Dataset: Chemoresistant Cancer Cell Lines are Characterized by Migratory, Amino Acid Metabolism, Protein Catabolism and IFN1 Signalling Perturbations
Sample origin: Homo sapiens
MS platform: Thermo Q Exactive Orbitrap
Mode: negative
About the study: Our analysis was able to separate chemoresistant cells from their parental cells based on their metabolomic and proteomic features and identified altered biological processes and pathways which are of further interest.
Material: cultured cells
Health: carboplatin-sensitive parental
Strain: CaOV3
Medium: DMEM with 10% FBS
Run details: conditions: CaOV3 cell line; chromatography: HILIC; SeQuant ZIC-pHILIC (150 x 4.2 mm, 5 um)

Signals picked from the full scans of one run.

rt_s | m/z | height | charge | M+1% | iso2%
955 | 432.9181 | 6.6e5 | - | - | -
955 | 267.7476 | 6.3e5 | - | - | -
955 | 164.9639 | 5.9e5 | - | - | -
955 | 127.8971 | 3.3e6 | - | - | -
955 | 271.9383 | 1.3e6 | - | - | -
955 | 191.0213 | 1.3e6 | - | - | -
955 | 444.9529 | 1.0e6 | 1 | 36 | -
955 | 96.9879 | 9.9e5 | - | - | -
955 | 192.0134 | 8.1e5 | - | - | -
955 | 168.9728 | 6.4e5 | - | - | -
955 | 101.9888 | 6.2e5 | - | - | -
955 | 183.1387 | 6.1e5 | - | - | -
956 | 146.0279 | 1.3e6 | - | - | -
957 | 211.9995 | 3.3e6 | - | - | -
957 | 273.9741 | 1.3e6 | - | - | -
957 | 233.9814 | 1.2e6 | - | - | -
957 | 464.9380 | 8.4e5 | - | - | -
957 | 185.9711 | 7.7e5 | - | - | -
957 | 209.9380 | 7.1e5 | - | - | -
958 | 442.9557 | 1.7e6 | - | - | -
958 | 207.9413 | 1.2e6 | - | - | -
958 | 368.3829 | 9.1e5 | - | - | -
958 | 466.9351 | 7.5e5 | - | - | -
958 | 89.0299 | 7.4e5 | - | - | -
958 | 357.9559 | 5.7e5 | - | - | -
959 | 273.9374 | 7.4e5 | - | - | -
959 | 446.9517 | 6.4e5 | - | - | -
960 | 423.9282 | 7.1e5 | - | - | -
960 | 293.9202 | 6.4e5 | - | - | -
961 | 175.0244 | 7.1e5 | - | - | -
962 | 322.1137 | 1.1e6 | - | - | -
964 | 87.0085 | 1.1e6 | - | - | -
964 | 176.0714 | 9.9e5 | - | - | -
964 | 840.6984 | 9.0e5 | - | - | -
964 | 301.7669 | 6.5e5 | - | - | -
966 | 408.8537 | 1.6e6 | - | - | -
966 | 227.2013 | 9.2e5 | - | - | -
966 | 355.8721 | 2.1e6 | 1 | 13 | -
966 | 456.8330 | 1.9e6 | - | - | -
966 | 628.7693 | 1.7e6 | - | - | -
966 | 375.8674 | 1.2e6 | - | - | -
966 | 328.0579 | 9.7e5 | - | - | -
966 | 96.9878 | 7.7e5 | - | - | -
966 | 397.8623 | 5.9e5 | - | - | -
967 | 306.0760 | 4.1e6 | - | - | -
967 | 522.8049 | 2.2e6 | - | - | -
967 | 500.8231 | 1.9e6 | 1 | 13 | 14
967 | 456.8600 | 1.5e6 | - | - | -
967 | 259.0220 | 1.2e6 | - | - | -
967 | 89.0331 | 9.4e5 | - | - | -
967 | 363.8591 | 9.3e5 | - | - | -
967 | 562.7943 | 9.2e5 | - | - | -
968 | 145.0617 | 7.4e5 | - | - | -
968 | 328.8878 | 7.1e5 | - | - | -
968 | 365.1192 | 5.7e5 | - | - | -
969 | 90.0275 | 3.3e6 | - | - | -
969 | 307.1505 | 3.0e6 | 1 | 16 | -
969 | 94.9804 | 2.9e6 | - | - | -
969 | 176.8170 | 2.5e6 | - | - | -
969 | 180.8126 | 2.1e6 | - | - | -
969 | 394.8587 | 1.4e6 | - | - | -
969 | 329.1326 | 9.5e5 | - | - | -
969 | 644.7433 | 6.5e5 | - | - | -
969 | 262.8714 | 6.1e5 | - | - | -
970 | 178.8149 | 4.0e6 | - | - | -
970 | 538.7793 | 1.0e6 | - | - | -
970 | 89.0348 | 7.6e5 | - | - | -
970 | 341.1084 | 6.6e5 | - | - | -
970 | 256.2359 | 6.4e5 | - | - | -
971 | 90.0278 | 2.9e6 | - | - | -
971 | 372.8771 | 2.0e6 | - | - | -
971 | 156.9428 | 5.9e5 | - | - | -
971 | 371.8462 | 5.8e5 | - | - | -
972 | 288.8955 | 3.2e6 | - | - | -
972 | 472.8046 | 7.8e5 | - | - | -
972 | 89.0328 | 7.8e5 | - | - | -
972 | 478.8413 | 7.2e5 | - | - | -
972 | 494.8151 | 5.8e5 | - | - | -
973 | 432.8146 | 2.8e6 | - | - | -
973 | 178.9337 | 2.4e6 | - | - | -
973 | 366.8435 | 2.3e6 | - | - | -
973 | 222.9236 | 1.1e6 | - | - | -
973 | 410.8331 | 9.9e5 | - | - | -
973 | 516.7968 | 9.9e5 | - | - | -
973 | 472.8359 | 7.7e5 | - | - | -
973 | 328.8493 | 6.6e5 | - | - | -
973 | 241.0592 | 6.2e5 | - | - | -
974 | 326.8509 | 4.2e6 | - | - | -
974 | 448.7882 | 1.3e6 | - | - | -
974 | 469.1662 | 7.7e5 | - | - | -
974 | 140.9394 | 6.0e5 | - | - | -
975 | 333.0586 | 1.9e6 | - | - | -
975 | 266.9133 | 1.4e6 | - | - | -
976 | 95.9854 | 2.1e6 | - | - | -
976 | 264.9079 | 1.7e6 | - | - | -
976 | 383.1122 | 1.4e6 | 1 | 16 | -
976 | 388.8512 | 1.3e6 | - | - | -
976 | 386.8461 | 1.1e6 | - | - | -
976 | 468.7913 | 8.4e5 | - | - | -
976 | 452.8179 | 6.2e5 | - | - | -
977 | 224.9154 | 3.8e6 | - | - | -
977 | 136.9618 | 2.0e6 | - | - | -
977 | 283.2638 | 1.1e6 | 1 | 27 | -
977 | 324.8716 | 1.1e6 | - | - | -
977 | 402.8195 | 1.0e6 | - | - | -
977 | 161.9579 | 9.8e5 | - | - | -
977 | 260.8916 | 7.2e5 | - | - | -
977 | 330.8794 | 6.4e5 | - | - | -
977 | 424.8281 | 6.4e5 | - | - | -
977 | 216.8300 | 3.0e6 | - | - | -
977 | 180.9516 | 2.9e6 | - | - | -
977 | 280.8818 | 2.7e6 | - | - | -
977 | 346.8534 | 1.5e6 | - | - | -
977 | 484.7653 | 8.0e5 | - | - | -
977 | 187.0009 | 6.7e5 | - | - | -
977 | 202.9328 | 5.8e5 | - | - | -
978 | 118.9513 | 2.8e6 | - | - | -
978 | 216.9280 | 1.9e6 | - | - | -
978 | 236.8735 | 1.0e6 | - | - | -
978 | 238.9101 | 6.7e5 | - | - | -
978 | 208.9829 | 5.7e5 | - | - | -
979 | 362.8273 | 1.8e6 | - | - | -
979 | 276.8662 | 1.2e6 | - | - | -
979 | 232.9020 | 1.1e6 | - | - | -
979 | 292.8403 | 1.1e6 | - | - | -
979 | 332.8322 | 6.8e5 | - | - | -
979 | 316.8583 | 6.4e5 | - | - | -
980 | 330.0801 | 2.3e6 | 1 | 16 | -
980 | 296.8557 | 2.2e6 | - | - | -
980 | 194.9461 | 1.5e6 | - | - | -
980 | 218.9070 | 1.4e6 | - | - | -
980 | 262.8775 | 7.7e5 | - | - | -
980 | 418.7935 | 6.6e5 | - | - | -
980 | 89.0182 | 6.3e5 | - | - | -
980 | 145.0619 | 6.3e5 | - | - | -
981 | 304.8692 | 2.7e6 | - | - | -
981 | 90.0280 | 2.6e6 | - | - | -
981 | 340.8453 | 1.3e6 | - | - | -
981 | 152.9358 | 8.5e5 | - | - | -
981 | 406.0746 | 7.3e5 | - | - | -
981 | 368.0355 | 7.2e5 | - | - | -
982 | 200.9416 | 4.5e6 | 1 | 4 | 6
982 | 134.9253 | 2.7e6 | - | - | -
982 | 166.9958 | 1.2e6 | - | - | -
982 | 188.0561 | 1.2e6 | - | - | -
982 | 382.8171 | 9.3e5 | - | - | -
982 | 430.0361 | 6.6e5 | - | - | -
982 | 426.8062 | 6.0e5 | - | - | -
983 | 256.8632 | 4.6e6 | - | - | -
983 | 378.8011 | 1.2e6 | - | - | -
983 | 440.8012 | 7.2e5 | - | - | -
983 | 488.8084 | 5.8e5 | - | - | -
984 | 101.0241 | 4.0e6 | 1 | 6 | -
984 | 196.9255 | 3.9e6 | - | - | -
984 | 346.0540 | 2.9e6 | 1 | 12 | 7
984 | 244.9313 | 1.4e6 | - | - | -
984 | 156.9517 | 1.3e6 | - | - | -
984 | 258.8611 | 8.2e5 | - | - | -
984 | 232.7634 | 7.5e5 | - | - | -
984 | 264.1085 | 7.2e5 | - | - | -
984 | 366.8692 | 7.0e5 | - | - | -
984 | 446.0099 | 5.7e5 | - | - | -
985 | 182.9697 | 1.6e6 | - | - | -
985 | 356.8193 | 1.4e6 | - | - | -
985 | 312.8297 | 1.2e6 | - | - | -
986 | 464.7612 | 7.6e5 | - | - | -
987 | 342.8246 | 3.3e6 | - | - | -
987 | 404.8249 | 1.8e6 | - | - | -
987 | 184.9290 | 8.6e5 | - | - | -
987 | 238.8976 | 6.4e5 | - | - | -
988 | 398.7909 | 1.1e6 | - | - | -
988 | 456.7756 | 8.4e5 | - | - | -
988 | 234.8815 | 1.2e6 | - | - | -
988 | 442.7801 | 9.2e5 | - | - | -
989 | 504.7820 | 1.1e6 | - | - | -
989 | 344.8227 | 8.4e5 | - | - | -
989 | 192.8896 | 5.7e5 | - | - | -
990 | 382.8431 | 2.3e6 | - | - | -
991 | 294.0826 | 3.0e6 | - | - | -
991 | 422.7974 | 1.4e6 | - | - | -
991 | 103.0034 | 1.1e6 | - | - | -
991 | 274.8352 | 9.0e5 | - | - | -
992 | 190.8916 | 3.5e6 | - | - | -
992 | 282.8872 | 2.9e6 | 1 | 8 | -
992 | 394.7752 | 9.5e5 | - | - | -
992 | 480.7358 | 9.1e5 | - | - | -
992 | 482.7995 | 7.7e5 | - | - | -
993 | 222.8846 | 3.1e6 | - | - | -
993 | 351.1035 | 1.3e6 | - | - | -
993 | 332.0384 | 6.5e5 | - | - | -
994 | 272.8372 | 3.8e6 | - | - | -
995 | 420.7989 | 4.4e6 | - | - | -
995 | 322.8409 | 1.4e6 | - | - | -
995 | 360.7969 | 1.3e6 | - | - | -
995 | 168.9904 | 1.3e6 | - | - | -
995 | 522.7542 | 7.8e5 | - | - | -
995 | 416.7630 | 7.4e5 | - | - | -
995 | 384.8422 | 5.7e5 | - | - | -
996 | 278.8511 | 1.2e6 | - | - | -
996 | 410.7489 | 7.5e5 | - | - | -
996 | 98.9488 | 6.5e5 | - | - | -
997 | 358.7985 | 4.3e6 | - | - | -
997 | 372.7931 | 1.6e6 | - | - | -
997 | 620.7111 | 1.3e6 | - | - | -
997 | 284.8853 | 6.0e5 | - | - | -
998 | 133.0222 | 1.9e6 | - | - | -
998 | 458.7538 | 1.6e6 | - | - | -
998 | 168.0065 | 9.4e5 | - | - | -
998 | 154.9960 | 7.3e5 | - | - | -
998 | 344.0317 | 5.8e5 | - | - | -
999 | 496.7093 | 1.3e6 | - | - | -
999 | 292.9080 | 8.8e5 | - | - | -
999 | 210.9622 | 8.0e5 | - | - | -
999 | 572.7056 | 6.8e5 | - | - | -
999 | 460.7532 | 6.5e5 | - | - | -
999 | 232.9702 | 5.8e5 | - | - | -
1000 | 270.9261 | 1.4e6 | - | - | -
1000 | 230.9123 | 8.3e5 | - | - | -
1000 | 558.7104 | 7.5e5 | - | - | -
1000 | 232.9103 | 6.4e5 | - | - | -
1000 | 660.6660 | 6.3e5 | - | - | -
1000 | 622.7101 | 5.9e5 | - | - | -
1001 | 226.9363 | 3.1e6 | - | - | -
1001 | 414.7649 | 1.6e6 | - | - | -
1002 | 308.8819 | 2.0e6 | - | - | -
1002 | 720.6671 | 7.2e5 | - | - | -
1003 | 282.0199 | 3.0e6 | 2 | 21 | -
1003 | 520.7551 | 2.1e6 | - | - | -
1003 | 133.0276 | 1.3e6 | - | - | -
1003 | 408.8376 | 8.7e5 | - | - | -
1003 | 702.9586 | 7.2e5 | - | - | -
1003 | 596.6667 | 6.7e5 | - | - | -
1004 | 603.0025 | 4.9e6 | 1 | 19 | 13
1004 | 188.9803 | 2.2e6 | - | - | -
1004 | 144.9906 | 1.3e6 | - | - | -
1004 | 328.8037 | 6.7e5 | - | - | -
1005 | 640.9584 | 1.5e6 | 1 | 22 | 19
1005 | 740.9148 | 1.0e6 | 1 | 25 | -
1005 | 658.6670 | 9.5e5 | - | - | -
1005 | 289.1150 | 7.0e5 | - | - | -
1007 | 472.7491 | 8.9e5 | - | - | -
1008 | 131.0904 | 7.8e5 | - | - | -
1010 | 152.9592 | 9.3e5 | - | - | -
1011 | 288.9365 | 5.8e5 | - | - | -
1012 | 399.8205 | 7.0e5 | - | - | -
1012 | 193.0350 | 6.0e5 | - | - | -
1013 | 97.9836 | 8.9e5 | - | - | -
1013 | 179.9292 | 6.1e5 | - | - | -
1013 | 210.8816 | 5.7e5 | - | - | -
1014 | 262.9028 | 1.9e6 | - | - | -
1014 | 373.1122 | 1.7e6 | - | - | -
1014 | 700.6842 | 1.0e6 | - | - | -
1015 | 177.9311 | 3.5e6 | - | - | -
1015 | 698.6858 | 1.7e6 | - | - | -
1015 | 445.0624 | 9.8e5 | - | - | -
1015 | 712.5970 | 9.3e5 | - | - | -
1015 | 517.7519 | 5.7e5 | - | - | -
1016 | 335.1567 | 5.1e6 | 1 | 15 | -
1016 | 254.8717 | 4.6e6 | - | - | -
1016 | 430.7383 | 3.2e6 | - | - | -
1016 | 345.1063 | 1.7e6 | 1 | 14 | -
1016 | 476.7261 | 1.5e6 | - | - | -
1016 | 98.9489 | 9.2e5 | - | - | -
1016 | 473.0684 | 6.1e5 | - | - | -
1016 | 483.0183 | 6.0e5 | - | - | -
1017 | 638.6835 | 2.3e6 | - | - | -
1017 | 432.7365 | 1.5e6 | - | - | -
1017 | 514.6817 | 1.4e6 | - | - | -
1017 | 362.8595 | 1.1e6 | - | - | -
1017 | 800.6406 | 7.9e5 | - | - | -
1018 | 498.7731 | 4.8e6 | - | - | -
1018 | 300.8590 | 3.1e6 | - | - | -
1018 | 674.6405 | 2.2e6 | - | - | -
1018 | 486.7513 | 8.7e5 | - | - | -
1018 | 293.1349 | 6.7e5 | - | - | -
1018 | 614.6383 | 6.3e5 | - | - | -
1018 | 221.0597 | 4.5e6 | 1 | 11 | 5
1018 | 118.9574 | 4.0e6 | - | - | -
1018 | 538.7274 | 3.1e6 | 1 | 12 | 24
1018 | 259.0151 | 2.2e6 | - | - | -
1018 | 358.9716 | 8.5e5 | - | - | -
1018 | 299.8644 | 7.1e5 | - | - | -
1019 | 612.6396 | 1.3e6 | - | - | -
1019 | 537.7305 | 1.1e6 | - | - | -
1019 | 437.7757 | 9.8e5 | - | - | -
1020 | 400.8152 | 3.4e6 | - | - | -
1020 | 512.6826 | 2.3e6 | - | - | -
1020 | 600.7282 | 1.6e6 | - | - | -
1020 | 242.8946 | 1.2e6 | - | - | -
1020 | 543.9431 | 8.5e5 | - | - | -
1020 | 460.8172 | 7.0e5 | - | - | -
1021 | 438.7711 | 5.1e6 | - | - | -
1021 | 636.6851 | 4.0e6 | - | - | -
1021 | 156.9132 | 2.2e6 | - | - | -
1021 | 260.0231 | 1.5e6 | - | - | -
1021 | 392.7831 | 6.6e5 | - | - | -
1021 | 396.9282 | 6.0e5 | - | - | -
1022 | 376.7704 | 3.2e6 | - | - | -
1022 | 440.7699 | 9.3e5 | - | - | -
1022 | 487.7500 | 7.1e5 | - | - | -
1022 | 714.5960 | 6.2e5 | - | - | -
1022 | 640.6823 | 5.7e5 | - | - | -
1023 | 474.7272 | 3.2e6 | - | - | -
1023 | 294.8249 | 2.4e6 | - | - | -
1023 | 587.7069 | 5.8e5 | 1 | 39 | -
1024 | 574.6836 | 1.8e6 | 1 | 32 | 59
1024 | 162.9535 | 9.8e5 | - | - | -
1024 | 774.5972 | 7.2e5 | - | - | -
1024 | 637.6875 | 6.0e5 | - | - | -
1025 | 598.7298 | 3.0e6 | 1 | 13 | -
1025 | 500.7717 | 1.8e6 | - | - | -
1025 | 505.9873 | 1.4e6 | - | - | -
1025 | 676.6388 | 1.4e6 | - | - | -
1025 | 798.6424 | 1.1e6 | - | - | -
1026 | 200.9028 | 3.9e6 | - | - | -
1026 | 360.8613 | 3.8e6 | - | - | -
1026 | 736.6410 | 2.0e6 | - | - | -
1026 | 114.9359 | 1.4e6 | - | - | -
1026 | 172.9256 | 1.1e6 | - | - | -
1026 | 256.8703 | 1.1e6 | - | - | -
1026 | 240.8564 | 9.5e5 | - | - | -
1027 | 141.9734 | 1.6e6 | - | - | -
1027 | 738.6397 | 1.2e6 | 1 | 20 | -
1027 | 119.0014 | 1.1e6 | - | - | -
1027 | 259.0219 | 1.0e6 | - | - | -
1029 | 218.9133 | 1.1e6 | - | - | -
1029 | 117.9627 | 6.4e5 | - | - | -
1029 | 836.5975 | 6.1e5 | - | - | -
1029 | 189.0514 | 5.7e5 | - | - | -
1030 | 151.5396 | 1.7e6 | 2 | 19 | -
1030 | 199.9084 | 8.4e5 | - | - | -
1030 | 578.9074 | 7.6e5 | - | - | -
1030 | 480.9493 | 6.0e5 | - | - | -
1031 | 416.9505 | 1.3e6 | 1 | 16 | 30
1031 | 516.9104 | 1.2e6 | - | - | -
1031 | 616.8654 | 9.8e5 | - | - | -
1031 | 146.0455 | 8.2e5 | - | - | -
1032 | 130.0325 | 1.7e6 | - | - | -
1033 | 478.9507 | 2.5e6 | 1 | 18 | -
1033 | 200.0561 | 6.8e5 | - | - | -
1035 | 354.9234 | 2.3e6 | - | - | -
1035 | 516.0433 | 5.8e5 | - | - | -
1036 | 440.1315 | 2.8e6 | 1 | 24 | -
1036 | 454.8794 | 1.7e6 | - | - | -
1036 | 554.8325 | 8.7e5 | - | - | -
1036 | 478.0873 | 8.4e5 | - | - | -
1037 | 219.5622 | 3.9e6 | 2 | 25 | -
1037 | 316.9676 | 3.6e6 | 1 | 9 | 17
1037 | 272.9779 | 1.6e6 | - | - | -
1037 | 217.0116 | 1.4e6 | - | - | -
1037 | 416.9235 | 8.7e5 | - | - | -
1037 | 356.9219 | 6.5e5 | - | - | -
1037 | 359.1188 | 5.9e5 | - | - | -
1038 | 279.0120 | 4.2e6 | - | - | -
1038 | 516.8768 | 1.2e6 | 1 | 19 | -
1040 | 336.0250 | 1.3e6 | 2 | 31 | -
1040 | 581.8977 | 5.8e5 | - | - | -
1041 | 324.0462 | 2.8e6 | 2 | 25 | -
1042 | 451.3279 | 2.4e6 | - | - | -
1042 | 513.3283 | 1.8e6 | - | - | -
1042 | 673.0567 | 1.6e6 | 1 | 43 | 68
1042 | 337.0234 | 8.6e5 | 2 | 47 | -
1042 | 338.0234 | 6.0e5 | - | - | -
1042 | 715.0089 | 5.8e5 | - | - | -
1044 | 175.0357 | 1.3e6 | - | - | -
1044 | 711.0125 | 1.2e6 | 1 | 36 | 79
1044 | 677.4953 | 9.0e5 | - | - | -
1044 | 739.4960 | 8.2e5 | - | - | -
1045 | 725.0111 | 3.3e6 | 1 | 29 | 37
1045 | 343.0231 | 1.1e6 | - | - | -
1045 | 824.9675 | 1.0e6 | - | - | -
1045 | 677.0521 | 8.6e5 | 1 | 36 | -
1045 | 762.9665 | 8.3e5 | 1 | 28 | -
1045 | 862.9234 | 6.6e5 | - | - | -
1045 | 530.9139 | 6.2e5 | - | - | -
1045 | 580.8928 | 5.9e5 | - | - | -
1046 | 613.1423 | 2.8e6 | 1 | 22 | 6
1046 | 514.3294 | 6.7e5 | 1 | 30 | -
1046 | 744.0830 | 5.8e5 | - | - | -
1047 | 306.5686 | 6.2e5 | - | - | -
1047 | 338.0658 | 5.8e5 | - | - | -
1048 | 371.5377 | 1.4e6 | 2 | 24 | -
1050 | 452.3312 | 7.1e5 | - | - | -
1053 | 107.9338 | 8.7e5 | - | - | -
1053 | 184.9852 | 7.3e5 | - | - | -
1064 | 196.8664 | 1.5e6 | - | - | -
1067 | 386.5958 | 1.2e6 | 2 | 45 | -
1067 | 305.7627 | 7.0e5 | - | - | -
1067 | 326.0733 | 7.0e5 | - | - | -
1068 | 773.1959 | 3.6e6 | 1 | 32 | 21
1068 | 811.1520 | 1.5e6 | 1 | 35 | 24
1069 | 386.0944 | 3.2e6 | - | - | -
1076 | 94.9804 | 2.0e6 | - | - | -
1080 | 94.9804 | 2.2e6 | - | - | -
1084 | 194.8682 | 1.6e6 | - | - | -
1092 | 94.9804 | 2.2e6 | - | - | -
1108 | 409.1094 | 8.7e5 | 1 | 20 | -
1113 | 94.9804 | 2.0e6 | - | - | -
1113 | 303.7648 | 9.5e5 | - | - | -
1113 | 262.0563 | 6.3e5 | 1 | 15 | -
